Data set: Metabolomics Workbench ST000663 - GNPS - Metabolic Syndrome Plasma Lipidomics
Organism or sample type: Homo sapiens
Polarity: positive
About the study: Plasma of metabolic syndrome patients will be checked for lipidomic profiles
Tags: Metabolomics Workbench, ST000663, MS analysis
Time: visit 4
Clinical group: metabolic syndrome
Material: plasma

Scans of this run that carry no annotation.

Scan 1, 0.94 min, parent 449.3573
m/z 83.0476 = 561, 119.0868 = 411, 147.1227 = 332, 163.0194 = 393, 217.7716 = 404, 239.0492 = 423, 260.9878 = 648, 261.0058 = 332, 291.2139 = 350, 315.1030 = 850, 337.0239 = 4521, 389.3366 = 405, 393.0859 = 10000, 413.3553 = 835.

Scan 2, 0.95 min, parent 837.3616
m/z 423.1570 = 5874, 423.2198 = 634, 437.1865 = 611, 453.1664 = 10000, 495.2144 = 3972, 837.3542 = 483.

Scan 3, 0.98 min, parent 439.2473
m/z 83.0510 = 874, 111.0430 = 573, 117.0792 = 553, 119.0851 = 10000, 119.1084 = 349, 133.0650 = 2262, 133.0851 = 516, 214.9518 = 1843, 216.9583 = 377, 232.9630 = 390, 256.9645 = 1298, 261.1092 = 3134, 261.1213 = 1584, 318.9640 = 799, 361.9964 = 487, 379.1823 = 498, 403.3197 = 642, 404.2501 = 386, 421.2174 = 394, 439.2460 = 6544.

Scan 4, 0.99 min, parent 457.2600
m/z 59.0629 = 1431, 119.0870 = 2125, 121.0997 = 297, 121.1113 = 594, 133.1008 = 1747, 135.0795 = 964, 136.9329 = 158, 159.1148 = 243, 161.1315 = 5200, 161.1552 = 257, 256.9632 = 186, 281.1397 = 372, 290.8878 = 263, 337.1099 = 283, 337.2081 = 2673, 355.2229 = 927, 397.1230 = 1038, 397.2187 = 673, 415.1345 = 2417, 438.9341 = 162, 457.2619 = 10000.

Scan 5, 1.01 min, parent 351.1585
m/z 119.0828 = 314, 133.0255 = 498, 133.0653 = 332, 149.0246 = 791, 193.0637 = 4917, 202.0770 = 921, 221.0938 = 856, 222.7905 = 430, 222.8948 = 645, 227.1742 = 1302, 231.0842 = 2299, 233.0624 = 2859, 259.0760 = 2781, 277.0881 = 10000, 295.0960 = 495.

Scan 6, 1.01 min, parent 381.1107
m/z 154.9330 = 474, 172.9401 = 989, 200.9706 = 629, 214.9521 = 930, 214.9847 = 279, 240.9844 = 478, 258.9920 = 306, 260.9621 = 922, 260.9706 = 512, 321.0087 = 170, 347.0273 = 1299, 381.1085 = 10000.

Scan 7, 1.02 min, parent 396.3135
m/z 71.0850 = 466, 85.0273 = 1055, 85.0347 = 382, 101.0614 = 834, 113.1321 = 808, 119.0505 = 301, 119.0671 = 678, 149.0226 = 10000, 171.1145 = 723, 203.1360 = 591, 221.1011 = 616, 227.9772 = 834, 249.0692 = 2180, 256.9643 = 886, 261.1466 = 3254, 379.2041 = 4497.

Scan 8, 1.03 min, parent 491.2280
m/z 59.0634 = 2864, 335.1073 = 384, 371.2074 = 809, 386.9997 = 2064, 430.9914 = 654, 431.1643 = 654, 431.2229 = 654, 473.3014 = 457, 491.2281 = 10000.

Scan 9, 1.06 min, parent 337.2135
m/z 59.0621 = 448, 105.0637 = 71, 105.0745 = 286, 119.0788 = 76, 119.0888 = 152, 133.0650 = 1844, 157.1049 = 262, 159.1183 = 692, 187.1126 = 191, 209.1388 = 403, 214.9516 = 307, 216.9471 = 565, 234.9057 = 214, 234.9587 = 107, 337.2126 = 10000.

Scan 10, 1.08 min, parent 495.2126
m/z 104.1077 = 116, 125.0014 = 114, 184.0733 = 1188, 185.0744 = 201, 216.9478 = 101, 361.0973 = 259, 374.9471 = 231, 392.9449 = 68, 435.1512 = 154, 435.1723 = 267, 476.2897 = 298, 477.3005 = 224, 495.2124 = 10000.

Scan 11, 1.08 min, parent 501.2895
m/z 59.0629 = 739, 119.0839 = 575, 133.1026 = 429, 169.1181 = 121, 263.1263 = 151, 264.1288 = 302, 360.2612 = 1177, 415.2032 = 190, 419.1928 = 572, 445.1556 = 589, 456.9334 = 398, 465.3588 = 803, 484.2583 = 1433, 501.2942 = 10000.

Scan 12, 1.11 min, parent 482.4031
m/z 89.0620 = 1241, 133.1045 = 892, 184.0732 = 10000, 187.0973 = 847, 201.1637 = 659, 215.1784 = 908, 243.1699 = 724, 275.2076 = 770, 277.2565 = 1030, 283.1740 = 3608, 299.3151 = 535, 317.2766 = 551, 345.2721 = 1150, 385.3094 = 911, 393.3097 = 920, 401.3383 = 4338, 403.9673 = 933, 405.3335 = 623, 411.3251 = 4639, 419.3495 = 2852, 422.2148 = 2861, 423.1445 = 637, 429.3331 = 7876, 447.1077 = 981, 447.3445 = 8110, 464.3084 = 1333, 465.3581 = 8794, 482.4004 = 5098.

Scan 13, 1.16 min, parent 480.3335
m/z 71.0892 = 536, 85.1023 = 324, 89.0611 = 553, 119.0828 = 256, 121.0670 = 516, 133.0809 = 406, 165.0906 = 1882, 177.1147 = 780, 202.2169 = 333, 207.0481 = 337, 223.0530 = 525, 223.0696 = 1138, 281.0537 = 1769, 291.2360 = 200, 341.0279 = 217, 369.1503 = 225, 369.1649 = 901, 408.7511 = 1066, 419.1725 = 720, 420.1834 = 3811, 420.1989 = 1442, 427.3275 = 1090, 445.3318 = 618, 463.1980 = 757, 463.3636 = 504, 471.8161 = 2037, 471.8337 = 764, 480.3320 = 10000.

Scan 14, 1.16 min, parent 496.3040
m/z 87.1067 = 638, 100.1128 = 8182, 100.1258 = 1539, 184.0756 = 10000, 185.0758 = 2325, 186.0862 = 466, 263.1257 = 7405, 275.1995 = 2267, 397.2054 = 8320, 478.3138 = 1494, 479.1393 = 5769.

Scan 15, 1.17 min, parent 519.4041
m/z 104.1034 = 1761, 119.0847 = 2637, 123.0863 = 1532, 124.9969 = 386, 184.0710 = 5688, 185.0739 = 939, 256.9630 = 2489, 274.9724 = 2291, 281.1276 = 579, 323.2669 = 2483, 398.9840 = 10000, 416.1959 = 2113, 416.2103 = 2816, 483.3783 = 759.

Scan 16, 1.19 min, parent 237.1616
m/z 71.9529 = 305, 98.9763 = 10000, 116.9684 = 2317, 116.9856 = 1558, 131.0858 = 412, 158.9937 = 5835, 159.0322 = 3242, 159.0738 = 303, 177.0059 = 2052, 177.0423 = 718, 177.0540 = 319, 179.0838 = 482, 192.0962 = 499, 193.1021 = 667, 194.1075 = 334, 195.0375 = 1843, 195.1184 = 1592, 207.1123 = 1517, 207.1232 = 999, 209.1348 = 867, 219.0651 = 355, 222.1335 = 626, 222.1486 = 536, 237.1591 = 4248.

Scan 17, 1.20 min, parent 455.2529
m/z 59.0629 = 10000, 455.2550 = 6239.

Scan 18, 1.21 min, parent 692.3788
m/z 119.0871 = 518, 149.0232 = 3228, 205.0860 = 2463, 207.1000 = 354, 263.1263 = 1779, 279.1584 = 10000, 296.1914 = 311, 397.2002 = 9263, 414.2267 = 857, 692.3765 = 1799.

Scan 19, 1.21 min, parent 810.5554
m/z 133.0857 = 171, 263.1271 = 492, 291.2321 = 199, 397.2000 = 5151, 414.2260 = 297, 793.5259 = 1004, 810.5551 = 10000.

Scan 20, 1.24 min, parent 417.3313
m/z 119.0313 = 864, 119.0837 = 4383, 120.0853 = 2976, 133.0639 = 1218, 148.9030 = 2093, 208.0995 = 1524, 252.9490 = 840, 265.1278 = 860, 265.1393 = 430, 312.9315 = 1401, 399.2029 = 1055, 400.1354 = 2113, 400.1496 = 1584, 400.2092 = 10000, 400.2343 = 1584, 400.2479 = 2566.

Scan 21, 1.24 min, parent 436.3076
m/z 57.0760 = 360, 71.0882 = 2279, 85.1057 = 1466, 89.0599 = 2100, 121.0649 = 1574, 124.0827 = 354, 127.1498 = 358, 133.0856 = 3785, 149.0179 = 388, 149.0291 = 1746, 165.0912 = 817, 221.1340 = 473, 235.1353 = 975, 253.1577 = 506, 256.9568 = 764, 265.1623 = 1036, 291.2350 = 2035, 356.2042 = 600, 364.7287 = 1517, 377.1223 = 1388, 383.2834 = 1244, 401.2188 = 637, 419.2898 = 1302, 419.3194 = 976, 419.3375 = 488, 427.7936 = 10000, 436.3070 = 9108.

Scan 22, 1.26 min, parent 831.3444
m/z 435.1568 = 10000, 831.3491 = 1939.

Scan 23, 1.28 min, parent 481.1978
m/z 57.0714 = 261, 85.1002 = 80, 87.0456 = 443, 89.0624 = 367, 121.0614 = 403, 122.0720 = 191, 133.0864 = 473, 177.1052 = 86, 177.1134 = 172, 178.1131 = 115, 209.1059 = 125, 211.1322 = 63, 235.1304 = 265, 247.2003 = 339, 295.7179 = 74, 409.2448 = 349, 421.1432 = 177, 471.8161 = 188, 472.3238 = 1942, 481.1984 = 10000.

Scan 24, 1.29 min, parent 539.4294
m/z 86.0952 = 392, 97.1042 = 416, 104.1063 = 7108, 184.0803 = 573, 319.1815 = 1320, 319.1999 = 2450, 337.2690 = 1163, 337.2896 = 1163, 391.3496 = 418, 407.3045 = 2130, 418.9377 = 432, 443.1885 = 1333, 455.1866 = 7203, 468.3828 = 1827, 473.1920 = 1377, 479.1855 = 2773, 479.3119 = 462, 497.1974 = 941, 499.2135 = 6131, 502.3234 = 10000, 503.3989 = 2842, 504.4104 = 1422, 506.1003 = 1425, 509.7725 = 953, 509.7964 = 477, 520.3358 = 2408, 521.4052 = 964, 539.4246 = 1961.

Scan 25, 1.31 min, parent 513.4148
m/z 59.0629 = 2266, 139.1098 = 348, 245.2219 = 3233, 263.2338 = 479, 281.2476 = 7030, 299.2636 = 4081, 432.3928 = 613, 453.1362 = 1255, 478.3914 = 10000, 513.4212 = 4679.

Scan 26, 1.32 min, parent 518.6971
m/z 104.1086 = 1252, 119.0867 = 4464, 133.0972 = 472, 184.0732 = 4163, 281.1332 = 2744, 295.2196 = 2812, 299.2575 = 2123, 322.2758 = 1469, 403.3481 = 2465, 415.2128 = 10000, 421.3490 = 4198, 455.1995 = 4365, 455.3154 = 873, 458.3621 = 2627, 459.2267 = 877, 473.2040 = 3559, 483.3087 = 6744, 483.3293 = 4497.

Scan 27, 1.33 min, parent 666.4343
m/z 124.9998 = 211, 184.0733 = 2756, 224.1323 = 126, 367.2038 = 241, 466.2259 = 90, 483.3635 = 92, 520.3309 = 334, 520.3590 = 311, 558.3036 = 198, 562.2739 = 149, 606.2855 = 258, 664.2614 = 162, 666.4288 = 10000.

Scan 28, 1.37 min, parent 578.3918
m/z 184.0724 = 1076, 451.1689 = 352, 502.3299 = 423, 520.3381 = 10000, 578.3909 = 1033.

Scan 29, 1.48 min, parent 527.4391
m/z 59.0631 = 3616, 104.1062 = 1554, 184.0691 = 918, 219.1737 = 501, 219.1841 = 251, 328.1950 = 920, 328.2116 = 613, 365.1290 = 647, 386.2832 = 2662, 407.1926 = 1025, 468.2715 = 1282, 468.2922 = 2382, 509.4276 = 382, 510.3869 = 1148, 510.3964 = 1912, 527.4388 = 10000.

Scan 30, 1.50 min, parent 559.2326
m/z 223.0517 = 703, 279.1139 = 435, 297.1249 = 484, 335.1750 = 401, 353.1872 = 388, 430.0789 = 641, 486.1396 = 2230, 542.2050 = 10000, 559.2325 = 1257.

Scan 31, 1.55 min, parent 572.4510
m/z 88.1124 = 2760, 119.0879 = 133, 125.0005 = 273, 132.1354 = 702, 184.0719 = 2451, 186.0829 = 667, 537.3998 = 1699, 554.3446 = 288, 570.5913 = 875, 572.4531 = 10000.

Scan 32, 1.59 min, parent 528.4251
m/z 86.0994 = 220, 88.1131 = 3552, 104.1089 = 493, 117.0866 = 402, 119.0879 = 228, 131.0837 = 298, 184.0733 = 1577, 185.1319 = 291, 201.1115 = 336, 215.1863 = 341, 240.0981 = 274, 279.2384 = 388, 283.2596 = 532, 283.2845 = 235, 312.1288 = 197, 313.2771 = 905, 339.2909 = 694, 387.2860 = 5674, 469.2840 = 1068, 469.3000 = 262, 478.3272 = 1525, 493.3755 = 289, 496.3486 = 311, 510.2956 = 1019, 511.2996 = 252, 511.3722 = 421, 526.6362 = 256, 528.4225 = 10000.

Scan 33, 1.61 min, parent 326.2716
m/z 57.0723 = 787, 71.0876 = 686, 85.1019 = 390, 89.0628 = 511, 91.0503 = 435, 121.0632 = 1670, 127.1507 = 321, 131.0838 = 708, 165.0896 = 842, 183.1023 = 10000, 191.1094 = 670, 231.1409 = 390, 326.2737 = 6821.

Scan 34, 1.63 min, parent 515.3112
m/z 86.0978 = 73, 104.1060 = 1337, 104.1209 = 176, 136.9286 = 66, 162.9467 = 301, 184.0678 = 153, 192.9573 = 104, 216.8851 = 74, 240.0976 = 320, 286.9412 = 106, 295.1987 = 64, 304.9476 = 87, 313.2662 = 122, 313.2821 = 266, 316.9330 = 67, 346.9567 = 163, 350.1809 = 140, 419.1918 = 231, 431.1849 = 455, 449.1769 = 80, 449.1953 = 244, 475.2153 = 245, 476.7663 = 82, 478.2556 = 455, 478.3268 = 2015, 485.7750 = 904, 496.3340 = 84, 515.3110 = 10000.

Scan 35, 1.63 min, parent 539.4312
m/z 223.1684 = 1434, 358.2812 = 1212, 391.3598 = 3801, 391.3725 = 634, 405.2898 = 967, 405.3608 = 967, 467.3708 = 1038, 486.4004 = 1059, 497.0858 = 1071, 503.4137 = 3413, 504.4111 = 1798, 521.4172 = 10000, 522.4176 = 732, 539.4352 = 558.

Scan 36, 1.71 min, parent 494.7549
m/z 88.1134 = 836, 117.0136 = 642, 121.1011 = 373, 147.0230 = 437, 151.0941 = 313, 165.0305 = 1471, 183.0420 = 1349, 184.0707 = 3626, 229.0027 = 5394, 271.0532 = 838, 327.2719 = 461, 334.8329 = 311, 364.1902 = 648, 379.1057 = 1239, 435.1684 = 10000, 441.3332 = 936, 459.3395 = 909, 463.7815 = 366, 476.3959 = 556, 477.2091 = 9640, 477.3813 = 556.

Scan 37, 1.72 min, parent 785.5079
m/z 104.1064 = 649, 184.0743 = 1088, 370.2782 = 851, 415.2126 = 1635, 416.2138 = 3782, 416.2302 = 1467, 433.2408 = 1382, 459.2336 = 2134, 459.2458 = 1185, 459.3516 = 948, 496.3305 = 3882, 496.3525 = 1356, 515.3059 = 1005, 518.3102 = 1133, 518.3298 = 756, 519.3168 = 1261, 522.3508 = 759, 523.3538 = 1013, 597.2729 = 541, 679.3406 = 1154, 686.5492 = 870, 702.3817 = 880, 723.2739 = 2083, 724.3723 = 894, 741.2876 = 602, 749.4388 = 909, 754.4040 = 912, 785.5000 = 10000.

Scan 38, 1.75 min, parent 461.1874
m/z 57.0792 = 403, 161.1318 = 677, 192.8892 = 742, 215.1436 = 652, 244.9971 = 1880, 281.1792 = 2610, 296.9120 = 1227, 296.9558 = 613, 299.1838 = 385, 321.0251 = 1594, 335.1794 = 2036, 341.1310 = 822, 341.1990 = 2219, 343.1888 = 989, 356.9496 = 2354, 377.0896 = 2074, 377.1031 = 1037, 399.0892 = 711, 399.1019 = 1066, 400.9685 = 1069, 401.1528 = 2852, 405.1204 = 4119, 433.1578 = 10000, 461.1908 = 8887.

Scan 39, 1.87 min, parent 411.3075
m/z 71.0872 = 1219, 113.1310 = 439, 133.1027 = 1033, 135.0793 = 720, 149.0244 = 10000, 150.0255 = 5144, 167.0306 = 1691, 168.0430 = 803, 209.1315 = 896, 221.1146 = 1229, 262.1471 = 334, 271.1416 = 1020, 271.1579 = 1020, 334.1680 = 4782, 376.2529 = 1603, 393.2997 = 1639, 394.1413 = 1230, 394.2347 = 3691.

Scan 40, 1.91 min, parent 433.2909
m/z 119.0813 = 328, 119.0901 = 164, 135.0836 = 233, 136.0871 = 902, 146.0712 = 363, 244.9900 = 314, 271.9406 = 331, 377.0928 = 1752, 416.2148 = 4397, 416.2516 = 1022, 433.2882 = 10000.

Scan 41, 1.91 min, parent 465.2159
m/z 119.0844 = 986, 131.0829 = 633, 193.0393 = 341, 195.1203 = 687, 197.0740 = 3733, 205.0990 = 352, 208.1237 = 355, 213.0492 = 359, 220.1226 = 3684, 223.1467 = 1377, 235.1471 = 10000, 237.1626 = 3745, 281.1167 = 412, 313.1296 = 435, 331.1389 = 4680.

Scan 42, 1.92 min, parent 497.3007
m/z 59.0644 = 2754, 86.0974 = 695, 104.1087 = 1655, 166.0789 = 1287, 184.0731 = 8732, 319.1946 = 3345, 347.1852 = 1396, 377.1638 = 1455, 437.1707 = 2610, 437.2357 = 1044, 437.2740 = 3914, 441.1802 = 10000, 455.1185 = 1065, 479.3308 = 1640, 497.2954 = 6600.

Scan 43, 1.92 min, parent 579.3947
m/z 59.0631 = 185, 88.1131 = 201, 240.0963 = 104, 337.2059 = 165, 355.2075 = 374, 355.2242 = 513, 373.2286 = 87, 450.1432 = 95, 519.3194 = 460, 561.3829 = 213, 561.5000 = 213, 579.3975 = 10000.

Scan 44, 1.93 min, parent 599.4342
m/z 319.1943 = 10000, 337.2041 = 2360, 526.2955 = 424, 599.4336 = 5986.

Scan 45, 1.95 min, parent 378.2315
m/z 98.9754 = 370, 119.0889 = 507, 256.9699 = 744, 257.9664 = 1790, 275.9838 = 617, 285.0087 = 627, 319.1950 = 10000, 320.2025 = 748, 337.1690 = 2837, 337.1996 = 3093, 338.2079 = 512.

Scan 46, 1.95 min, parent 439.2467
m/z 119.0858 = 311, 133.0647 = 381, 135.0803 = 823, 159.1161 = 379, 161.1327 = 423, 207.0999 = 712, 263.1272 = 1011, 305.1754 = 399, 319.1934 = 10000, 337.2057 = 1998, 379.2164 = 1879, 439.2465 = 6562.

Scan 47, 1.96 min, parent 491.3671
m/z 117.0108 = 497, 147.0205 = 541, 165.0300 = 1006, 183.0417 = 1648, 229.0024 = 4285, 379.1052 = 870, 435.1700 = 10000, 491.3676 = 550.

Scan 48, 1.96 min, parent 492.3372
m/z 117.0121 = 473, 147.0182 = 576, 165.0316 = 908, 183.0424 = 1383, 184.0452 = 549, 216.0820 = 317, 229.0019 = 4045, 230.0071 = 1097, 251.0466 = 789, 307.1067 = 838, 321.0260 = 1138, 335.1768 = 515, 363.1730 = 2061, 377.0945 = 2483, 379.1011 = 415, 419.2342 = 1333, 433.1549 = 3328, 433.7962 = 323, 435.1714 = 2271, 436.1738 = 10000, 475.2018 = 3333, 475.2964 = 2898.

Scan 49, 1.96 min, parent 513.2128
m/z 184.0748 = 1283, 185.0739 = 587, 250.9955 = 311, 393.1787 = 389, 457.1518 = 10000, 494.3497 = 553, 513.2175 = 3264.

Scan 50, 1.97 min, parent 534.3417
m/z 104.1041 = 249, 104.1095 = 414, 105.1130 = 166, 119.0883 = 236, 237.1695 = 334, 328.2809 = 196, 329.3007 = 295, 474.2636 = 2812, 475.2726 = 4854, 534.3432 = 10000.

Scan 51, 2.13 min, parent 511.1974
m/z 104.1090 = 476, 184.0732 = 1339, 185.0750 = 255, 327.2905 = 369, 455.1357 = 7051, 473.1296 = 296, 492.3461 = 831, 511.1941 = 10000.
